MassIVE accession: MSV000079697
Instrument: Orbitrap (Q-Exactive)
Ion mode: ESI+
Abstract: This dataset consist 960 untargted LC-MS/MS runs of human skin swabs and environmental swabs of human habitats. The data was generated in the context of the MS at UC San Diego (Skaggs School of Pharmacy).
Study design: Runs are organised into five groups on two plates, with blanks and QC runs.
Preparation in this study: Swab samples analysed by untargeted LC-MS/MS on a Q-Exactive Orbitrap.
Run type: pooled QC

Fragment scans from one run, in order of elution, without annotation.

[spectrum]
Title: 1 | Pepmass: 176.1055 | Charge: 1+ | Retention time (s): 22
#mass | Height
82.053 | 46
83.057 | 2
83.062 | 7
85.935 | 2
86.025 | 4
87.045 | 2
88.022 | 14
91.055 | 2
93.046 | 4
94.053 | 15
95.062 | 18
107.050 | 2
107.086 | 3
108.070 | 10
119.087 | 3
120.057 | 7
131.087 | 3
134.071 | 44
135.079 | 100
135.119 | 2
136.085 | 4
149.062 | 7
149.097 | 4
150.056 | 4
153.091 | 3
161.084 | 9
176.106 | 91

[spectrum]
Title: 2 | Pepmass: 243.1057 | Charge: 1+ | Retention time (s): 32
#mass | Height
90.978 | 10
95.023 | 7
123.082 | 8
124.050 | 59
127.049 | 8
139.048 | 46
168.076 | 33
182.054 | 100
207.105 | 7
207.140 | 9
209.960 | 7
220.888 | 7
220.908 | 11
224.901 | 9

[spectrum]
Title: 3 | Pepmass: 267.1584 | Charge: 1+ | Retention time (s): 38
#mass | Height
81.071 | 6
86.112 | 4
95.050 | 4
95.087 | 7
99.045 | 10
101.062 | 4
109.066 | 8
109.103 | 8
121.102 | 6
123.082 | 6
125.061 | 6
135.082 | 5
141.092 | 7
143.086 | 5
149.099 | 5
153.093 | 6
165.131 | 5
167.109 | 5
173.098 | 5
198.020 | 10
201.103 | 5
207.141 | 5
209.118 | 8
216.890 | 36
231.139 | 7
234.901 | 30
243.892 | 8
244.886 | 100
245.889 | 8
249.152 | 20
267.161 | 45

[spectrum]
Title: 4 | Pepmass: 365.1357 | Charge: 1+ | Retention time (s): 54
#mass | Height
90.978 | 100
220.937 | 26
362.845 | 24

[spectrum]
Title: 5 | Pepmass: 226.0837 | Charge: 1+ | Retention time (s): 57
#mass | Height
85.066 | 3
90.977 | 100
93.071 | 5
95.086 | 4
99.045 | 4
99.082 | 4
105.072 | 3
107.087 | 4
109.066 | 5
109.102 | 21
111.081 | 4
113.965 | 3
121.102 | 4
123.082 | 11
125.098 | 9
133.102 | 5
139.077 | 3
146.963 | 5
149.098 | 5
151.113 | 8
153.092 | 3
155.071 | 5
158.967 | 10
163.942 | 14
167.072 | 9
167.108 | 5
181.052 | 10
181.954 | 11
184.972 | 10
185.931 | 12
186.958 | 4
203.939 | 24
207.140 | 10
208.947 | 20
209.156 | 13
226.084 | 83

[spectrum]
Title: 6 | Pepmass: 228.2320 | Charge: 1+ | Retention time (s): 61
#mass | Height
79.013 | 13
84.961 | 18
99.046 | 14
109.103 | 23
123.947 | 18
146.963 | 18
163.942 | 31
181.954 | 60
186.958 | 18
190.938 | 21
200.919 | 100
218.933 | 78

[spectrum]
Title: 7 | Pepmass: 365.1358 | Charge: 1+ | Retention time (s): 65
#mass | Height
79.914 | 16
90.973 | 19
90.977 | 100
91.088 | 13
101.996 | 14
112.145 | 13
140.070 | 14
281.723 | 13
336.865 | 17

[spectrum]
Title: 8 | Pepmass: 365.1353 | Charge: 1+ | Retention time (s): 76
#mass | Height
90.978 | 100
107.901 | 27
116.973 | 28

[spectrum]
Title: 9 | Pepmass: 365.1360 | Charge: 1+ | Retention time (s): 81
#mass | Height
90.978 | 100
99.106 | 34
309.252 | 38

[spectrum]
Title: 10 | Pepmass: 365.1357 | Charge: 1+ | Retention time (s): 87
#mass | Height
76.078 | 25
90.978 | 100
111.070 | 26

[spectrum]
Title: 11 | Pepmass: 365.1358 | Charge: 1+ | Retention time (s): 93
#mass | Height
90.978 | 100
103.887 | 58
142.140 | 53
148.028 | 58

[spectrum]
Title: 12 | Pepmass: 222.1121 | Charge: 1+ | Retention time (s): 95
#mass | Height
90.978 | 7
91.055 | 14
93.071 | 22
95.050 | 4
99.045 | 5
113.965 | 12
119.051 | 41
119.086 | 4
121.066 | 8
123.082 | 17
132.960 | 6
135.044 | 12
135.082 | 7
137.061 | 5
141.950 | 4
141.960 | 23
145.066 | 6
145.103 | 5
155.974 | 57
156.985 | 21
159.083 | 5
159.971 | 22
163.041 | 18
163.077 | 31
165.057 | 27
165.093 | 5
174.995 | 8
176.983 | 7
177.959 | 38
178.125 | 33
188.225 | 4
200.000 | 11
200.020 | 28
200.972 | 56
205.124 | 10
222.116 | 100

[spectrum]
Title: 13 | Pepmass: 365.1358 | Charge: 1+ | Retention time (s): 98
#mass | Height
78.113 | 14
90.978 | 100
94.121 | 16
200.900 | 15
220.937 | 31
350.179 | 20

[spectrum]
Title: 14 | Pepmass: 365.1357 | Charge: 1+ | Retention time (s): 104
#mass | Height
90.978 | 100
118.039 | 55
149.044 | 49
202.184 | 52

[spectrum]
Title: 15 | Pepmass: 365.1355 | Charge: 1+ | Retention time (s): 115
#mass | Height
85.099 | 18
90.978 | 100
303.055 | 20
311.047 | 19

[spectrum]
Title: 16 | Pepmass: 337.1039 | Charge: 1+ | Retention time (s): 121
#mass | Height
113.001 | 1
179.860 | 2
204.046 | 5
208.776 | 1
279.095 | 12
280.098 | 1
337.104 | 100

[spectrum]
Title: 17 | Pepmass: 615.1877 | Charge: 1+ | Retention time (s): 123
#mass | Height
301.078 | 14
337.104 | 100
338.109 | 26
339.035 | 14

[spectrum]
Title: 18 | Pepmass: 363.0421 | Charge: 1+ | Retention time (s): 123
#mass | Height
84.961 | 5
178.088 | 2
180.047 | 6
188.108 | 3
198.058 | 5
208.039 | 23
226.049 | 18
228.065 | 7
228.105 | 2
231.998 | 2
246.080 | 4
250.008 | 2
256.102 | 5
271.090 | 3
274.107 | 8
278.016 | 4
289.101 | 2
317.044 | 10
318.045 | 1
318.097 | 16
323.054 | 8
335.048 | 29
336.016 | 1
336.055 | 4
336.114 | 2
353.019 | 4
353.059 | 100
354.061 | 20
355.064 | 4
363.043 | 63

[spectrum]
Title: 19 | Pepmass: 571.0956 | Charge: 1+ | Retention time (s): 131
#mass | Height
146.070 | 3
226.029 | 2
293.013 | 16
294.022 | 2
301.026 | 3
301.072 | 100
302.076 | 17
303.076 | 3

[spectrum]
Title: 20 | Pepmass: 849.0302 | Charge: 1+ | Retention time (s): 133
#mass | Height
118.151 | 3
232.000 | 4
271.034 | 11
272.004 | 4
290.014 | 4
308.983 | 5
326.994 | 4
344.999 | 100
346.004 | 9
347.002 | 4
363.010 | 42
380.835 | 3
412.438 | 3
444.987 | 3
503.964 | 4
579.003 | 58
580.016 | 13
581.007 | 4
585.977 | 3
597.011 | 31
598.023 | 11
599.023 | 5
844.402 | 3

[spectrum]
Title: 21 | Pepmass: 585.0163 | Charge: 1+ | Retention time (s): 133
#mass | Height
108.046 | 3
156.011 | 25
271.005 | 2
271.031 | 32
272.037 | 1
314.945 | 3
314.995 | 100
315.997 | 13
316.992 | 6

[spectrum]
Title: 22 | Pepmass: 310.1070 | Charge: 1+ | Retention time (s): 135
#mass | Height
116.029 | 1
156.013 | 3
182.062 | 1
210.058 | 4
210.095 | 2
230.144 | 1
238.064 | 2
238.086 | 22
239.090 | 4
271.031 | 3
282.047 | 2
282.076 | 37
283.079 | 7
284.085 | 1
286.928 | 1
310.107 | 100

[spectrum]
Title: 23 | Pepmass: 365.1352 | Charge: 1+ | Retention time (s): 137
#mass | Height
79.945 | 46
90.000 | 63
90.978 | 100
272.176 | 61

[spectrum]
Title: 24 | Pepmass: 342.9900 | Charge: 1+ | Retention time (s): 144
#mass | Height
105.034 | 71
136.040 | 5
140.069 | 4
163.075 | 100
164.081 | 14
184.006 | 38
299.032 | 41
329.352 | 4
342.990 | 36

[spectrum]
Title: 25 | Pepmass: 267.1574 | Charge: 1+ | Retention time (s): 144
#mass | Height
81.071 | 5
93.071 | 8
95.087 | 6
99.045 | 11
111.082 | 8
123.082 | 7
125.061 | 5
137.097 | 6
167.108 | 14
189.130 | 6
191.109 | 5
191.145 | 5
209.120 | 24
216.818 | 5
220.908 | 6
247.060 | 5
249.152 | 20
260.716 | 5
267.161 | 100

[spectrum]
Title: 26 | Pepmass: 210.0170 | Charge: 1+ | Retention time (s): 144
#mass | Height
81.071 | 8
93.071 | 5
95.051 | 9
95.087 | 11
97.938 | 4
99.045 | 14
105.034 | 46
107.062 | 9
107.087 | 5
108.045 | 4
109.066 | 9
109.103 | 9
119.087 | 5
121.066 | 4
123.082 | 5
133.102 | 5
135.056 | 5
135.082 | 4
135.119 | 9
149.060 | 100
150.066 | 9
151.041 | 9
151.114 | 10
155.020 | 54
165.092 | 4
177.056 | 8
184.008 | 4
187.004 | 47
189.999 | 14
192.105 | 9
193.088 | 5
193.125 | 8
196.006 | 59
200.921 | 9
205.013 | 8
208.009 | 4

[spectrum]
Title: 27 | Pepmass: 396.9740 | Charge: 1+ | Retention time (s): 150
#mass | Height
106.053 | 100
108.046 | 20
130.067 | 5
136.113 | 5
136.900 | 4
181.010 | 4
184.076 | 9
280.045 | 4
321.854 | 5
328.990 | 86
329.992 | 17
330.987 | 26
342.171 | 4
374.967 | 21

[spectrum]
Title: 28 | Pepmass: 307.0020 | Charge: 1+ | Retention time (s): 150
#mass | Height
231.958 | 1
307.002 | 100

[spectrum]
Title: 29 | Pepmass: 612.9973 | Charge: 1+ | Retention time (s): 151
#mass | Height
328.929 | 3
328.984 | 100
329.987 | 11
330.981 | 22
346.996 | 2

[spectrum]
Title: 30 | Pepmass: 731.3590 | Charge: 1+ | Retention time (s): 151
#mass | Height
92.050 | 7
108.046 | 28
140.070 | 22
156.011 | 100
157.017 | 5
285.020 | 67
287.022 | 22
358.988 | 63
359.995 | 7
360.992 | 22
377.005 | 9
606.992 | 7
608.987 | 11
625.005 | 17
626.999 | 9

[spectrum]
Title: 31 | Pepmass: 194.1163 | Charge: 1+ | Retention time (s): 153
#mass | Height
79.055 | 1
89.061 | 13
92.050 | 2
95.050 | 1
95.087 | 1
107.051 | 6
107.062 | 1
107.071 | 2
107.087 | 1
108.046 | 6
109.960 | 5
110.061 | 1
113.964 | 8
121.103 | 1
126.973 | 2
131.976 | 7
133.087 | 5
133.102 | 1
135.044 | 47
135.082 | 4
135.118 | 1
136.049 | 4
138.067 | 1
141.972 | 2
142.979 | 2
149.061 | 3
149.098 | 2
149.963 | 4
156.011 | 8
161.062 | 1
170.975 | 6
172.954 | 1
172.979 | 2
177.055 | 1
177.092 | 1
194.117 | 100

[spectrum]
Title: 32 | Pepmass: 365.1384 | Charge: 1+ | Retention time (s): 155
#mass | Height
90.978 | 18
113.934 | 4
158.965 | 5
220.937 | 5
360.989 | 10
365.143 | 100

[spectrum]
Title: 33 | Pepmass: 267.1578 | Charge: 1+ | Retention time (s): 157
#mass | Height
81.071 | 5
83.087 | 4
90.978 | 4
97.066 | 6
99.045 | 7
109.066 | 7
109.102 | 6
121.102 | 8
121.860 | 4
123.082 | 7
125.061 | 6
125.097 | 5
136.063 | 6
147.119 | 4
167.109 | 6
173.098 | 5
189.129 | 6
191.109 | 6
207.140 | 5
209.119 | 10
216.892 | 7
220.909 | 7
221.156 | 5
231.139 | 7
244.888 | 6
249.150 | 10
267.156 | 100

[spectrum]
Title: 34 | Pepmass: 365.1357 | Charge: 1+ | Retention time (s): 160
#mass | Height
89.033 | 23
90.025 | 23
90.973 | 23
90.978 | 100
214.999 | 27

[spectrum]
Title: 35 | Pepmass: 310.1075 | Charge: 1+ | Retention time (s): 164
#mass | Height
85.984 | 3
107.087 | 3
125.097 | 4
151.113 | 4
159.121 | 3
165.958 | 4
230.142 | 5
238.090 | 22
239.156 | 3
282.076 | 26
283.084 | 4
310.107 | 100

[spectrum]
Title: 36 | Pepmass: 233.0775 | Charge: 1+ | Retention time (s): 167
#mass | Height
76.051 | 2
84.961 | 2
87.080 | 2
88.023 | 11
88.045 | 2
96.988 | 2
99.988 | 14
117.999 | 13
136.009 | 5
173.098 | 3
179.944 | 2
192.827 | 2
206.982 | 5
233.077 | 100

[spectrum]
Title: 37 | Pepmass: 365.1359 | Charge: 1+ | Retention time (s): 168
#mass | Height
90.978 | 100
97.035 | 27
108.089 | 29
140.069 | 36
152.977 | 28
153.032 | 33
186.864 | 27
263.080 | 32

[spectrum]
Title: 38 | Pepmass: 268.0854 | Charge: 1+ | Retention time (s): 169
#mass | Height
81.071 | 3
93.071 | 3
95.086 | 4
97.066 | 2
105.035 | 4
107.087 | 3
119.869 | 2
125.061 | 2
153.093 | 2
171.034 | 4
189.045 | 4
209.050 | 2
209.119 | 3
227.058 | 44
228.064 | 4
245.069 | 100
246.076 | 10
249.151 | 2
251.040 | 2
263.080 | 58
264.086 | 5

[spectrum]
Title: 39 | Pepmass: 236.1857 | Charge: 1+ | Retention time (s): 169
#mass | Height
79.955 | 6
90.978 | 27
99.045 | 8
113.965 | 8
120.091 | 6
169.935 | 9
177.056 | 12
177.093 | 11
183.915 | 33
201.925 | 27
213.922 | 100
222.132 | 7
231.935 | 8

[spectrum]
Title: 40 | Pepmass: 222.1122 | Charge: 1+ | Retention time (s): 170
#mass | Height
89.061 | 6
91.056 | 18
93.072 | 19
95.051 | 8
99.045 | 7
113.965 | 35
119.051 | 33
119.087 | 8
121.066 | 9
121.102 | 5
123.082 | 6
131.976 | 24
135.046 | 9
135.082 | 6
135.119 | 5
137.061 | 5
137.965 | 5
141.959 | 37
155.977 | 67
156.985 | 26
159.972 | 62
163.042 | 25
163.078 | 20
163.114 | 7
165.057 | 25
174.995 | 7
175.031 | 27
176.033 | 8
176.983 | 7
177.956 | 43
178.125 | 33
193.041 | 16
194.045 | 5
199.999 | 8
200.976 | 76
222.116 | 100
